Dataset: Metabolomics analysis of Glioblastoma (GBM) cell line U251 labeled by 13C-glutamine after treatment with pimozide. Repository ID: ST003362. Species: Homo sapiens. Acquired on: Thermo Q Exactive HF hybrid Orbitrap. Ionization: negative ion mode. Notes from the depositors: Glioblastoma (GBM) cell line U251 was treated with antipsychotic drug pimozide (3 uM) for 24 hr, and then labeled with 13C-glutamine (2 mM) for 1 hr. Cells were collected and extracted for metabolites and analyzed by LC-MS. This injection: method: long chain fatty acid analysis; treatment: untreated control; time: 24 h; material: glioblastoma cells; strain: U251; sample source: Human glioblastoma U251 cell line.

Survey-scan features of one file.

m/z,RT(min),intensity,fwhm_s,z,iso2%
528.310,5.04,3.0e6,1,1,-
500.279,5.04,1.7e6,1,1,-
530.325,5.04,1.5e6,1,1,5
281.249,5.04,1.4e6,6,1,-
478.295,5.04,1.1e6,1,1,-
526.294,5.04,8.6e5,1,1,-
283.265,5.04,6.9e5,12,1,-
208.931,5.05,6.4e5,1,-,-
232.976,5.05,9.1e6,1,1,30
218.960,5.05,5.6e6,2,1,10
204.945,5.05,1.3e6,2,1,4
392.922,5.05,1.1e6,1,1,73
406.938,5.05,9.9e5,1,1,78
350.911,5.05,7.4e5,1,-,-
230.980,5.05,6.1e5,1,-,-
364.927,5.05,6.0e5,1,-,-
378.906,5.05,5.8e5,1,1,60
236.972,5.05,1.0e6,2,1,14
217.003,5.05,8.3e5,2,1,-
249.978,5.05,1.8e6,10,1,2
255.233,5.06,1.2e6,50,-,-
291.989,5.06,6.8e5,35,1,-
235.963,5.06,1.2e6,9,-,-
229.145,5.13,6.7e5,7,1,-
241.145,5.81,6.7e5,9,1,-
329.245,5.83,4.0e6,7,1,2
343.261,5.83,3.9e6,7,1,3
253.145,5.99,8.0e5,8,1,-
397.217,6.04,5.8e5,5,-,-
427.228,6.09,7.7e5,10,1,5
303.145,6.24,6.6e5,7,-,-
253.145,6.29,1.5e7,11,1,2
209.155,6.29,3.4e6,11,-,-
289.087,6.29,6.3e5,7,1,-
315.182,6.42,1.2e6,4,1,-
456.079,6.51,3.3e6,22,1,-
458.077,6.54,1.2e6,22,-,-
243.160,6.54,1.1e6,7,1,-
447.091,6.80,4.0e6,4,1,7
309.171,6.80,2.2e6,9,1,2
247.138,6.80,9.5e5,13,-,-
429.081,6.86,1.7e6,4,-,-
348.276,6.88,2.2e7,6,1,3
334.260,6.88,2.1e7,6,1,-
378.287,6.88,1.7e6,8,1,-
392.302,6.88,1.3e6,8,1,-
331.261,6.88,9.0e5,6,1,-
324.232,6.88,7.2e5,6,-,-
401.303,6.90,1.2e6,3,1,-
387.287,6.90,1.2e6,3,1,4
207.140,6.93,6.0e6,9,1,1
270.208,6.93,1.1e6,6,1,-
305.086,6.98,1.9e6,7,1,4
242.213,7.16,6.1e5,4,1,-
428.172,7.16,8.1e5,8,1,-
445.187,7.17,1.6e7,9,1,-
431.172,7.17,1.3e7,9,-,-
433.177,7.17,6.2e5,9,1,-
432.175,7.18,3.4e6,9,-,-
388.271,7.18,7.5e5,7,1,-
461.234,7.27,6.1e5,8,1,-
283.111,7.38,1.9e6,4,1,-
426.968,7.39,3.1e6,4,1,4
241.073,7.40,2.0e6,47,-,-
297.171,7.41,6.2e5,6,-,-
293.176,7.42,8.1e6,6,1,-
215.166,7.43,5.8e5,5,1,-
269.122,7.44,6.6e5,5,1,7
417.251,7.53,6.4e5,5,1,-
434.266,7.53,1.4e7,5,1,4
374.245,7.53,1.0e7,5,1,3
420.251,7.54,1.7e7,6,1,4
492.181,7.54,1.2e6,11,-,-
437.241,7.54,9.8e5,11,1,4
411.232,7.54,8.7e5,4,-,-
410.222,7.54,5.9e5,5,-,-
211.134,7.57,2.6e6,7,-,-
368.212,7.57,8.4e5,4,1,-
237.117,7.58,3.4e6,4,1,4
315.197,7.62,6.4e5,5,1,5
269.122,7.63,8.9e5,4,1,-
447.135,7.67,4.1e6,3,1,4
291.164,7.68,5.9e5,4,-,-
257.176,7.69,8.6e5,5,1,-
239.129,7.73,3.9e6,7,1,1
195.139,7.73,7.1e5,8,1,-
445.187,7.79,1.3e6,13,1,-
431.171,7.80,1.3e6,13,1,-
327.164,7.82,8.4e5,3,1,-
412.319,7.84,1.6e6,3,1,5
248.080,7.86,1.3e7,28,2,-
249.079,7.86,1.4e6,27,2,-
497.168,7.86,7.7e5,23,-,-
234.065,7.88,3.7e6,11,2,-
469.136,7.88,1.8e6,11,1,-
240.065,7.88,1.7e6,16,2,-
481.136,7.88,7.6e5,13,-,-
309.171,7.92,2.1e6,7,1,-
255.088,7.93,2.6e6,17,-,-
319.101,7.94,4.8e6,3,1,4
255.590,7.94,7.6e5,17,-,-
395.244,8.02,1.4e6,5,1,4
247.574,8.08,1.2e6,24,-,-
243.160,8.08,9.3e5,6,1,-
402.007,8.08,8.4e5,6,1,6
416.022,8.08,6.9e5,6,-,-
247.073,8.10,4.3e6,25,-,-
495.152,8.10,2.2e6,25,1,14
505.134,8.10,1.9e6,21,-,-
281.176,8.14,6.8e5,6,-,-
242.070,8.15,3.6e6,22,1,-
242.571,8.17,8.7e5,22,-,-
241.073,8.18,3.6e7,22,2,-
485.150,8.18,2.3e6,22,1,-
483.152,8.21,2.0e7,21,1,-
194.083,8.22,1.3e6,5,1,-
215.166,8.35,8.3e5,5,-,-
293.176,8.43,2.8e6,7,1,1
248.081,8.46,6.8e7,64,-,-
597.093,8.46,1.3e6,48,-,-
497.167,8.46,3.9e7,63,1,12
237.186,8.47,6.1e5,6,1,-
343.213,8.49,1.1e6,5,-,-
273.092,8.50,1.1e6,5,1,-
552.149,8.50,7.8e5,11,1,14
346.260,8.52,1.9e6,4,1,-
332.244,8.52,1.7e6,3,1,-
341.180,8.53,7.3e5,7,1,-
255.197,8.55,1.4e6,6,-,-
249.579,8.61,1.8e6,60,-,-
251.132,8.61,1.7e6,4,-,-
519.149,8.62,3.4e6,66,1,12
248.581,8.62,1.9e7,65,-,-
448.174,8.66,6.1e5,4,-,-
445.200,8.66,5.8e6,4,1,5
473.218,8.66,6.9e6,5,1,6
431.184,8.67,7.4e6,4,1,4
459.203,8.67,5.5e6,5,1,6
455.182,8.67,1.5e6,6,2,-
441.173,8.67,1.0e6,4,2,-
249.078,8.69,7.2e6,64,-,-
216.854,8.69,7.8e5,80,-,-
271.191,8.72,7.7e5,4,1,-
253.181,8.72,1.0e6,5,-,-
601.323,8.73,7.8e5,3,1,10
415.318,8.77,6.2e5,2,-,-
333.117,8.78,7.1e5,4,-,-
429.333,8.78,6.2e5,3,1,-
341.179,8.79,1.3e6,4,-,-
512.299,8.82,1.2e6,3,1,-
526.315,8.82,1.0e6,3,1,9
334.120,8.96,7.7e5,4,-,-
333.117,8.97,3.8e6,4,-,-
297.153,8.97,1.3e6,5,-,-
512.299,9.14,4.4e6,3,1,7
526.315,9.14,3.5e6,3,1,8
481.731,9.14,1.3e6,3,2,-
243.197,9.17,8.2e5,3,-,-
293.176,9.21,6.7e5,6,-,-
297.153,9.25,2.4e6,4,1,4
567.258,9.33,6.6e5,4,1,-
536.299,9.35,1.9e6,2,1,-
550.315,9.35,1.4e6,3,1,-
273.092,9.35,8.0e5,5,1,-
569.274,9.37,1.2e6,3,1,-
398.266,9.39,1.4e6,3,1,5
307.159,9.41,4.3e6,3,1,-
538.315,9.43,1.5e6,3,1,-
552.331,9.43,1.1e6,3,1,9
374.328,9.43,7.5e5,4,-,-
241.181,9.43,7.5e5,4,-,-
360.313,9.43,5.9e5,4,1,-
269.212,9.44,5.9e5,7,1,-
277.181,9.45,6.0e6,20,1,2
254.080,9.45,7.0e5,70,-,-
355.196,9.45,6.7e5,3,1,-
511.183,9.46,1.1e7,4,1,11
533.165,9.46,9.2e5,3,1,13
256.087,9.47,2.6e6,5,2,-
297.153,9.47,3.7e6,7,1,4
249.162,9.47,1.0e6,11,-,-
255.088,9.48,2.6e7,5,2,-
763.326,9.50,2.0e6,12,1,22
777.341,9.50,1.7e6,3,1,23
265.148,9.51,2.9e8,14,1,-
267.141,9.51,1.1e7,14,1,-
365.074,9.51,8.1e6,14,1,-
533.302,9.51,2.5e6,10,1,-
531.303,9.54,2.1e7,10,1,-
553.285,9.54,2.9e6,14,1,-
333.136,9.54,1.4e6,20,-,-
347.152,9.54,1.0e6,19,-,-
367.073,9.54,7.1e5,15,-,-
297.171,9.55,7.1e5,5,-,-
315.255,9.59,6.1e5,3,1,-
552.331,9.60,6.3e5,2,1,-
538.315,9.61,7.2e5,3,1,9
257.176,9.63,5.9e5,4,1,-
408.312,9.64,9.0e5,4,1,-
285.207,9.66,9.5e5,3,-,-
450.263,9.66,1.1e6,2,1,-
394.297,9.66,6.0e5,4,1,-
243.197,9.69,8.3e5,3,1,-
268.097,9.70,2.0e6,4,1,-
278.184,9.70,1.2e6,14,-,-
758.468,9.72,1.5e6,3,1,-
539.318,9.72,1.3e6,3,1,-
552.331,9.73,3.7e6,3,1,-
277.181,9.73,6.0e6,14,-,-
538.315,9.73,4.4e6,3,-,-
493.354,9.76,1.0e6,3,1,-
241.181,9.76,8.5e5,4,-,-
479.338,9.76,8.7e5,3,1,5
315.197,9.76,6.7e5,3,1,-
494.253,9.79,7.3e5,4,1,-
313.181,9.80,1.9e6,4,1,-
538.315,9.82,2.8e6,3,1,7
552.331,9.82,2.2e6,3,1,6
569.274,9.82,2.1e6,3,1,7
571.166,9.83,1.2e6,4,-,-
450.263,9.84,6.5e5,3,1,-
337.202,9.86,7.9e5,4,-,-
388.307,9.88,1.3e6,3,-,-
402.323,9.89,1.0e6,3,-,-
271.228,9.90,1.2e6,3,1,-
598.383,9.90,8.5e5,3,1,-
538.315,9.90,3.9e6,3,1,-
552.331,9.90,3.0e6,3,1,7
569.274,9.94,1.1e6,3,1,-
519.149,9.96,1.2e6,20,-,-
277.145,10.00,6.6e6,5,1,-
494.253,10.00,6.5e5,4,-,-
597.306,10.00,6.5e5,3,1,8
569.274,10.03,9.5e5,3,1,-
347.133,10.03,2.0e6,5,1,-
322.166,10.04,5.9e5,4,-,-
185.155,10.06,1.6e6,4,1,-
269.212,10.12,8.5e5,5,1,-
538.315,10.12,6.2e5,3,1,-
479.242,10.12,1.4e6,3,1,-
297.153,10.15,1.9e7,10,1,4
500.278,10.15,1.2e7,3,1,5
510.320,10.15,6.0e5,3,1,-
311.169,10.19,2.4e6,12,-,-
383.328,10.19,6.1e5,3,1,-
524.279,10.20,5.9e6,3,1,6
535.352,10.20,8.6e5,3,1,6
549.368,10.20,6.4e5,3,1,-
602.347,10.21,1.9e6,3,1,8
588.332,10.21,2.6e6,3,1,7
371.244,10.21,1.1e6,3,1,-
393.286,10.24,1.6e6,3,1,4
379.271,10.24,1.2e6,3,-,-
511.183,10.24,2.7e6,45,-,-
512.186,10.27,7.7e5,45,-,-
233.155,10.27,1.8e6,5,-,-
269.212,10.29,1.7e6,4,1,-
185.155,10.31,5.1e6,3,1,1
564.332,10.32,1.2e6,6,1,8
578.347,10.32,8.4e5,6,1,7
452.279,10.32,1.7e6,3,1,5
452.315,10.33,1.3e6,3,1,5
271.228,10.33,1.4e6,3,1,6
466.331,10.33,9.0e5,3,1,5
323.187,10.35,6.6e5,12,-,-
619.291,10.36,3.4e6,3,1,8
374.140,10.38,5.8e5,4,-,-
540.331,10.38,7.0e6,3,1,7
554.347,10.38,5.2e6,3,1,7
500.278,10.40,2.3e7,3,1,5
524.279,10.42,1.5e7,3,1,6
496.269,10.44,1.7e6,4,-,-
271.228,10.44,8.4e5,3,1,-
588.332,10.45,6.5e6,3,1,7
602.347,10.45,4.7e6,3,1,7
243.197,10.47,1.2e6,3,1,-
612.333,10.48,1.5e6,2,1,7
626.348,10.48,1.1e6,2,1,8
552.331,10.48,7.9e5,3,1,-
571.290,10.51,1.2e6,4,-,-
329.155,10.51,6.9e5,3,-,-
279.164,10.51,1.0e6,6,1,-
311.169,10.52,2.8e6,8,-,-
269.212,10.52,1.7e6,12,1,-
526.294,10.55,3.0e6,3,1,6
630.389,10.55,4.7e6,3,1,9
495.318,10.56,7.0e5,3,1,-
509.334,10.56,6.8e5,3,1,6
481.258,10.57,1.4e6,3,1,9
595.290,10.57,8.0e5,8,1,-
271.228,10.58,1.8e6,3,1,3
460.365,10.58,7.8e5,3,-,-
452.279,10.63,6.9e6,3,1,4
492.354,10.64,7.0e5,3,1,7
506.370,10.65,1.1e6,3,-,-
257.212,10.65,6.8e5,3,1,-
279.164,10.66,2.4e6,4,1,-
619.291,10.66,6.5e6,3,1,8
481.258,10.69,5.8e5,3,1,-
556.353,10.69,1.3e6,3,-,-
540.331,10.70,2.5e7,3,1,7
554.347,10.70,1.9e7,3,1,-
495.747,10.70,1.1e6,3,2,-
537.331,10.70,9.9e5,3,-,-
612.263,10.70,8.5e5,4,1,-
502.754,10.70,6.5e5,3,2,-
622.337,10.70,6.1e5,4,1,-
361.148,10.71,7.6e5,4,1,-
388.156,10.72,1.5e7,4,1,4
643.291,10.72,6.0e5,3,1,-
409.344,10.74,6.9e5,3,1,3
255.233,10.75,9.3e5,5,1,-
444.334,10.76,9.1e5,4,1,11
526.294,10.79,5.8e6,3,1,6
269.212,10.80,1.3e6,4,1,-
199.171,10.80,6.0e5,5,1,-
271.228,10.81,8.7e5,3,1,-
492.346,10.82,1.4e6,3,1,6
478.331,10.82,2.1e6,3,1,-
614.348,10.83,1.3e6,3,1,8
628.364,10.83,8.6e5,3,1,8
496.268,10.84,4.8e6,5,1,5
735.187,10.84,2.6e6,10,1,22
402.359,10.86,1.3e6,4,-,-
388.343,10.86,1.3e6,4,1,4
566.347,10.87,2.4e6,3,1,7
277.145,10.87,1.9e6,4,-,-
580.363,10.87,1.6e6,3,1,7
621.306,10.87,1.0e6,4,1,9
221.155,10.88,4.0e6,4,1,1
478.294,10.88,3.4e6,3,1,7
572.293,10.88,2.2e6,4,-,-
571.289,10.89,7.7e6,4,-,-
502.294,10.89,7.0e5,3,1,4
573.295,10.89,5.8e5,4,1,-
388.156,10.90,4.2e7,3,1,4
668.327,10.90,6.9e5,2,1,15
777.321,10.90,6.7e5,2,1,18
279.164,10.91,1.4e7,4,1,4
506.091,10.91,6.2e5,3,-,-
528.273,10.92,3.4e6,3,1,6
552.273,10.92,2.0e6,3,1,7
566.347,10.95,7.8e6,3,1,7
580.363,10.95,5.5e6,3,1,7
590.347,10.95,9.4e5,3,1,7
309.174,10.95,5.6e6,4,1,-
269.212,10.95,1.1e6,4,1,-
604.362,10.95,6.7e5,3,1,8
616.327,10.95,6.7e5,3,-,-
526.294,10.96,9.5e5,3,1,-
478.330,10.97,1.0e6,3,1,8
492.346,10.97,6.5e5,3,1,7
297.244,10.99,7.8e5,4,1,-
361.148,11.01,9.9e5,3,1,5
502.294,11.01,7.7e5,3,1,5
526.351,11.02,1.0e7,3,1,6
540.367,11.02,7.1e6,3,1,6
284.223,11.05,5.9e6,3,1,4
522.284,11.06,3.9e6,4,1,6
255.590,11.07,1.7e6,72,-,-
325.185,11.07,1.3e7,6,1,4
436.342,11.08,6.2e5,4,1,-
255.088,11.09,6.1e6,72,-,-
256.087,11.09,6.0e5,72,-,-
243.197,11.09,1.2e6,3,1,-
271.228,11.11,1.7e6,3,1,2
623.346,11.11,1.4e6,4,1,17
411.094,11.11,1.4e6,4,1,11
379.156,11.11,7.2e5,8,1,-
311.169,11.11,6.3e7,10,1,4
436.284,11.11,1.1e7,3,1,4
748.463,11.11,8.3e5,3,1,15
298.247,11.12,1.1e6,3,-,-
297.244,11.13,5.3e6,3,-,-
597.305,11.14,9.4e6,4,1,8
343.171,11.15,2.2e6,4,1,4
269.212,11.15,1.2e6,5,-,-
478.294,11.16,1.1e7,3,1,5
524.336,11.17,3.3e6,5,1,-
538.351,11.17,2.3e6,5,1,-
526.294,11.17,2.0e6,2,1,6
199.171,11.18,8.6e5,5,1,-
537.367,11.19,6.9e5,3,-,-
281.249,11.21,7.8e5,4,1,-
638.278,11.21,6.1e5,4,1,12
566.347,11.21,2.2e7,3,1,7
580.363,11.21,1.7e7,3,1,7
470.349,11.21,9.0e5,4,1,8
563.348,11.22,8.4e5,3,1,-
557.311,11.23,6.0e5,4,1,11
502.294,11.25,1.3e6,3,1,-
600.389,11.28,1.6e6,3,1,8
343.171,11.28,7.1e6,3,1,4
614.405,11.28,1.1e6,3,1,8
389.177,11.28,6.5e5,3,1,-
554.290,11.29,7.6e5,3,-,-
321.220,11.30,4.9e6,7,1,3
528.310,11.30,6.1e6,3,1,7
604.363,11.30,8.2e5,3,1,-
590.347,11.30,1.2e6,3,1,-
